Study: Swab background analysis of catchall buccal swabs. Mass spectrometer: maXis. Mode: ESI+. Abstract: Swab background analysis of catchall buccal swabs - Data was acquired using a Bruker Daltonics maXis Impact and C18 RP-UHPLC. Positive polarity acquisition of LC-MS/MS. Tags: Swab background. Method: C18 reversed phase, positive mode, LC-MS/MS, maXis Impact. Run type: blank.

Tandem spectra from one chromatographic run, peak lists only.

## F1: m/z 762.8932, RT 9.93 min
103.074 Th / 100
115.075 Th / 52
129.072 Th / 41
133.089 Th / 43
145.072 Th / 48
147.101 Th / 94
151.086 Th / 81
190.115 Th / 39
225.048 Th / 37
359.031 Th / 39

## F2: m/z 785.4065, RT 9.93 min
103.076 Th / 100
133.085 Th / 32
147.101 Th / 64
173.095 Th / 77
225.042 Th / 45
249.075 Th / 35
539.303 Th / 32
782.076 Th / 37
782.383 Th / 30
785.414 Th / 47

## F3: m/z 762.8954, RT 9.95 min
89.063 Th / 31
103.076 Th / 100
147.048 Th / 43
147.104 Th / 62
151.087 Th / 36
167.055 Th / 32
191.135 Th / 28
225.042 Th / 33
359.027 Th / 30
429.094 Th / 32

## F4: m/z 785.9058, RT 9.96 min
103.077 Th / 100
147.099 Th / 57
149.045 Th / 71
151.047 Th / 47
151.087 Th / 72
176.077 Th / 47
196.146 Th / 54
359.033 Th / 58
509.132 Th / 47
782.355 Th / 52

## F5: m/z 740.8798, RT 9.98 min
103.077 Th / 100
145.066 Th / 34
147.102 Th / 63
151.082 Th / 44
173.101 Th / 38
221.084 Th / 33
237.076 Th / 42
583.346 Th / 36
738.033 Th / 33
738.699 Th / 51

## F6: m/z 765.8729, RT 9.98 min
103.076 Th / 31
115.075 Th / 9
146.097 Th / 8
147.102 Th / 21
151.084 Th / 9
195.112 Th / 8
299.066 Th / 8
451.251 Th / 9
729.402 Th / 8
765.870 Th / 100

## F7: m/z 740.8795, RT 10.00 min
103.077 Th / 100
147.103 Th / 24
173.099 Th / 35
189.095 Th / 33
212.135 Th / 23
355.069 Th / 28
407.223 Th / 33
738.027 Th / 26
738.696 Th / 25
739.006 Th / 25

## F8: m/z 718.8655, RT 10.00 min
103.076 Th / 100
147.048 Th / 35
147.101 Th / 70
149.044 Th / 41
151.086 Th / 36
173.097 Th / 40
221.087 Th / 37
249.080 Th / 35
359.029 Th / 46
435.243 Th / 35

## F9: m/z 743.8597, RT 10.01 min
103.076 Th / 23
117.093 Th / 9
146.094 Th / 11
147.101 Th / 12
151.089 Th / 9
160.097 Th / 6
173.099 Th / 9
177.116 Th / 7
210.108 Th / 6
743.859 Th / 100

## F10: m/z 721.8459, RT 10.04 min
103.076 Th / 18
133.068 Th / 7
147.077 Th / 6
147.104 Th / 9
151.084 Th / 6
173.100 Th / 9
232.121 Th / 6
235.157 Th / 6
239.099 Th / 7
721.848 Th / 100

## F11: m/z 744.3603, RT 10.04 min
102.069 Th / 14
103.075 Th / 29
151.087 Th / 18
168.104 Th / 17
168.153 Th / 13
195.117 Th / 18
234.151 Th / 13
477.266 Th / 13
546.131 Th / 13
744.359 Th / 100

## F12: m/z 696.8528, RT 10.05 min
103.076 Th / 100
147.049 Th / 42
147.100 Th / 36
149.044 Th / 57
151.087 Th / 40
225.041 Th / 41
237.085 Th / 34
268.142 Th / 35
285.010 Th / 40
694.679 Th / 36

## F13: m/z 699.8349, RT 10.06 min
103.076 Th / 14
129.069 Th / 7
147.099 Th / 6
223.067 Th / 6
225.043 Th / 6
239.095 Th / 9
319.172 Th / 5
451.245 Th / 6
643.235 Th / 5
699.832 Th / 100

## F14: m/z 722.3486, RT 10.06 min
103.077 Th / 32
117.094 Th / 7
148.102 Th / 7
151.089 Th / 10
173.099 Th / 15
225.043 Th / 8
237.078 Th / 8
319.178 Th / 7
345.179 Th / 6
722.346 Th / 100

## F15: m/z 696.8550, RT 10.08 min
103.077 Th / 100
129.068 Th / 33
147.047 Th / 37
147.103 Th / 58
191.124 Th / 35
225.042 Th / 55
299.064 Th / 50
389.209 Th / 32
627.312 Th / 33
695.002 Th / 54

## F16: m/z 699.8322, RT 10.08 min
103.075 Th / 22
147.103 Th / 5
149.045 Th / 6
151.086 Th / 7
173.103 Th / 5
225.043 Th / 6
311.095 Th / 7
389.213 Th / 5
697.344 Th / 5
699.833 Th / 100

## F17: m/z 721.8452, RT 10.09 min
101.061 Th / 16
103.075 Th / 28
146.093 Th / 22
151.084 Th / 17
173.099 Th / 21
177.112 Th / 25
188.106 Th / 15
191.129 Th / 16
451.256 Th / 15
721.843 Th / 100

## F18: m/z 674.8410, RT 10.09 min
103.076 Th / 76
147.046 Th / 33
147.101 Th / 66
188.097 Th / 31
189.093 Th / 55
221.086 Th / 35
239.094 Th / 100
254.096 Th / 29
299.066 Th / 36
345.189 Th / 31

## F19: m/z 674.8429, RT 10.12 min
103.076 Th / 100
147.103 Th / 31
148.066 Th / 29
149.042 Th / 23
151.081 Th / 28
167.055 Th / 26
189.098 Th / 26
191.074 Th / 25
359.025 Th / 23
599.232 Th / 23

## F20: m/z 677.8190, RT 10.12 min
103.076 Th / 10
149.044 Th / 10
167.052 Th / 8
221.085 Th / 6
225.040 Th / 6
237.078 Th / 7
239.094 Th / 8
345.189 Th / 6
671.247 Th / 6
677.819 Th / 100

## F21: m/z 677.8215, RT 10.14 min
103.076 Th / 21
147.099 Th / 11
149.045 Th / 8
167.057 Th / 7
207.036 Th / 7
221.090 Th / 7
225.045 Th / 7
268.982 Th / 6
433.243 Th / 8
677.820 Th / 100

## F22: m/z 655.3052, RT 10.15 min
103.075 Th / 9
147.101 Th / 7
149.044 Th / 18
221.087 Th / 6
239.097 Th / 9
249.076 Th / 7
275.157 Th / 6
468.103 Th / 6
643.258 Th / 7
655.306 Th / 100

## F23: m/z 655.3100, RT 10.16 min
103.076 Th / 24
117.069 Th / 8
147.064 Th / 8
149.047 Th / 12
167.057 Th / 7
210.111 Th / 11
221.086 Th / 6
225.042 Th / 6
627.311 Th / 8
655.306 Th / 100

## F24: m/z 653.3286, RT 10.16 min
103.075 Th / 100
147.047 Th / 68
147.102 Th / 33
149.045 Th / 77
167.060 Th / 32
222.090 Th / 36
239.098 Th / 34
299.059 Th / 34
315.078 Th / 35
355.075 Th / 33

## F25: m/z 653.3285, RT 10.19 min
103.075 Th / 64
147.041 Th / 32
147.065 Th / 38
149.047 Th / 100
181.071 Th / 61
225.047 Th / 82
239.094 Th / 46
299.069 Th / 42
477.267 Th / 43
627.286 Th / 37

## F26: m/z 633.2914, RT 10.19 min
103.074 Th / 11
133.068 Th / 10
145.067 Th / 12
149.047 Th / 14
149.135 Th / 10
221.090 Th / 19
239.094 Th / 15
275.150 Th / 16
319.169 Th / 11
633.293 Th / 100

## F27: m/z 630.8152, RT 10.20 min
103.074 Th / 100
107.056 Th / 30
147.050 Th / 32
149.047 Th / 48
151.037 Th / 36
209.138 Th / 31
283.329 Th / 30
319.175 Th / 32
597.307 Th / 34
627.297 Th / 48

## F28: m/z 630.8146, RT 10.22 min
103.075 Th / 97
149.043 Th / 61
221.084 Th / 100
222.089 Th / 81
225.044 Th / 100
249.081 Th / 74
363.197 Th / 65
407.231 Th / 59
435.240 Th / 61
597.237 Th / 56

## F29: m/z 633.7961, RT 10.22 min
103.076 Th / 9
147.064 Th / 11
222.083 Th / 9
225.047 Th / 13
247.172 Th / 11
337.024 Th / 10
356.076 Th / 9
617.323 Th / 13
624.943 Th / 9
633.796 Th / 100

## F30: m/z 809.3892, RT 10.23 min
87.045 Th / 14
89.045 Th / 10
103.076 Th / 53
207.099 Th / 11
249.084 Th / 13
254.097 Th / 13
276.141 Th / 10
299.061 Th / 16
746.374 Th / 11
809.393 Th / 100

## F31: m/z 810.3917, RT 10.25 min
115.077 Th / 9
119.053 Th / 10
129.071 Th / 9
151.082 Th / 9
223.078 Th / 9
238.092 Th / 9
807.395 Th / 11
808.067 Th / 13
808.400 Th / 12
810.391 Th / 100

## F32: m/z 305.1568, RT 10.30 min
91.057 Th / 15
107.052 Th / 14
119.061 Th / 12
130.090 Th / 12
136.092 Th / 13
162.099 Th / 12
163.004 Th / 12
303.137 Th / 15
303.288 Th / 13
305.157 Th / 100

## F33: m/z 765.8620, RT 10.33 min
94.067 Th / 16
103.073 Th / 21
115.073 Th / 13
133.089 Th / 15
195.115 Th / 13
275.147 Th / 20
351.886 Th / 12
363.035 Th / 13
528.328 Th / 14
765.865 Th / 100

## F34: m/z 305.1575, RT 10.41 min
109.102 Th / 10
115.964 Th / 10
123.115 Th / 13
124.089 Th / 11
133.105 Th / 13
172.083 Th / 14
204.094 Th / 10
220.183 Th / 11
303.133 Th / 13
305.160 Th / 100

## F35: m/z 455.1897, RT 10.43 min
87.042 Th / 5
115.078 Th / 5
146.039 Th / 6
172.099 Th / 5
175.026 Th / 5
189.078 Th / 5
194.086 Th / 5
239.155 Th / 6
452.258 Th / 5
455.187 Th / 100

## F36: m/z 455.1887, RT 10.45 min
151.111 Th / 4
155.079 Th / 4
172.100 Th / 14
191.087 Th / 4
223.090 Th / 4
254.100 Th / 7
316.173 Th / 4
381.159 Th / 4
452.264 Th / 5
455.190 Th / 100

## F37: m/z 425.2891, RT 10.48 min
118.938 Th / 6
120.075 Th / 7
160.982 Th / 7
172.097 Th / 15
173.099 Th / 9
186.119 Th / 8
194.006 Th / 7
230.093 Th / 7
423.210 Th / 8
425.288 Th / 100

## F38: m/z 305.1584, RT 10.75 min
105.037 Th / 9
163.090 Th / 8
168.982 Th / 8
175.142 Th / 8
200.143 Th / 8
220.871 Th / 8
281.916 Th / 9
303.140 Th / 33
303.249 Th / 8
305.158 Th / 100
